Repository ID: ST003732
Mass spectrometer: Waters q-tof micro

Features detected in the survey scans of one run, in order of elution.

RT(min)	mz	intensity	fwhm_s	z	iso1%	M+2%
4.72	739.538	1.8e3	1	-	-	-
4.72	765.564	1.8e3	2	-	-	-
4.72	658.537	1.7e3	2	-	-	-
4.73	780.577	1.1e4	2	1	38	-
4.73	882.609	9.1e3	3	1	58	28
4.73	732.597	5.3e3	1	-	-	-
4.73	748.527	4.4e3	2	1	48	-
4.73	655.567	3.9e3	3	-	-	-
4.73	903.600	3.5e3	3	1	53	19
4.73	703.564	2.0e3	2	-	-	-
4.73	520.508	1.8e3	2	-	-	-
4.73	915.595	1.6e3	2	1	78	-
4.73	643.568	8.4e3	2	1	44	-
4.73	903.590	3.5e3	3	1	52	19
4.73	807.611	2.9e3	1	-	-	-
4.73	830.512	3.3e3	2	1	55	-
4.74	676.526	3.8e3	5	1	45	-
4.74	797.620	1.8e3	2	-	-	-
4.74	738.550	8.9e3	2	1	49	-
4.74	760.649	4.7e3	1	-	-	-
4.74	738.542	7.8e3	3	1	56	-
4.75	704.558	1.1e4	2	1	42	-
4.75	705.551	5.4e3	2	-	-	-
4.75	655.573	1.8e3	2	-	-	-
4.75	801.613	1.6e3	2	-	-	-
4.76	733.584	2.0e3	2	-	-	-
4.76	765.598	3.9e3	3	-	-	-
4.76	797.584	2.8e3	1	-	-	-
4.76	790.537	1.5e3	2	-	-	-
4.77	762.483	1.6e3	1	-	-	-
4.77	770.559	6.6e3	2	-	-	-
4.77	760.492	4.6e3	3	-	-	-
4.77	185.077	1.9e3	7	-	-	-
4.77	1149.846	1.5e3	3	-	-	-
4.78	767.054	1.4e3	3	-	-	-
4.78	735.076	7.4e3	1	-	-	-
4.78	735.221	5.3e3	2	1	24	-
4.78	832.590	2.3e3	3	-	-	-
4.78	779.555	1.7e3	2	2	81	-
4.78	735.368	1.6e3	2	2	132	-
4.79	716.525	2.1e3	3	1	71	-
4.79	766.555	1.8e3	3	2	68	-
4.79	1163.362	1.6e3	5	-	-	-
4.79	712.527	1.5e3	3	1	49	-
4.79	797.616	3.0e3	3	-	-	-
4.79	730.564	2.4e3	2	-	-	-
4.80	765.593	5.8e3	2	-	-	-
4.80	760.339	2.4e3	2	-	-	-
4.80	761.677	2.1e3	1	-	-	-
4.80	759.644	1.6e3	4	-	-	-
4.80	780.065	2.1e3	2	-	-	-
4.81	761.841	5.7e3	4	2	100	-
4.81	761.470	2.1e3	4	2	62	-
4.81	799.544	1.9e3	1	-	-	-
4.81	780.055	1.8e3	3	-	-	-
4.81	109.986	1.8e3	3	-	-	-
4.81	607.561	1.6e3	2	-	-	-
4.81	761.330	3.0e3	5	-	-	-
4.81	762.856	1.8e3	2	-	-	-
4.81	759.559	1.6e3	2	-	-	-
4.81	743.544	5.2e3	3	-	-	-
4.81	762.750	2.7e3	3	-	-	-
4.81	760.362	2.5e3	3	-	-	-
4.81	760.175	2.0e3	3	-	-	-
4.81	1162.868	1.8e3	4	-	-	-
4.82	680.482	5.3e3	2	1	60	-
4.82	761.651	4.8e3	2	-	-	-
4.82	759.652	1.5e3	1	-	-	-
4.82	742.542	1.1e4	3	-	-	-
4.82	798.549	4.6e3	1	-	-	-
4.82	761.746	3.7e3	5	-	-	-
4.82	791.618	2.2e3	1	-	-	-
4.82	607.392	2.0e3	4	-	-	-
4.83	738.546	1.0e4	3	1	48	-
4.83	785.583	2.4e3	5	-	-	-
4.83	787.517	2.2e3	8	-	-	-
4.83	740.564	1.6e3	3	-	-	-
4.83	1162.356	1.5e3	4	-	-	-
4.83	765.565	3.5e3	2	-	-	-
4.83	799.580	3.1e3	2	-	-	-
4.83	788.070	1.6e3	4	-	-	-
4.83	523.519	1.4e3	2	-	-	-
4.83	818.610	1.0e4	3	1	62	-
4.83	799.610	2.5e3	3	-	-	-
4.83	787.428	1.8e3	1	3	73	-
4.84	787.126	8.5e3	2	-	-	-
4.84	787.274	5.1e3	2	-	-	-
4.84	760.500	3.6e3	4	-	-	-
4.84	772.525	3.4e3	3	-	-	-
4.84	765.603	3.1e3	2	-	-	-
4.84	502.502	2.6e3	2	-	-	-
4.84	1175.865	2.4e3	5	2	93	-
4.84	560.503	2.3e3	3	1	41	-
4.84	779.563	1.9e3	5	-	-	-
4.84	788.263	1.6e3	3	-	-	-
4.85	760.648	6.5e3	5	-	-	-
4.85	757.619	4.2e3	3	-	-	-
4.85	891.595	2.4e3	4	1	66	-
4.85	724.529	1.7e3	5	-	-	-
4.85	1189.873	1.7e3	3	-	-	-
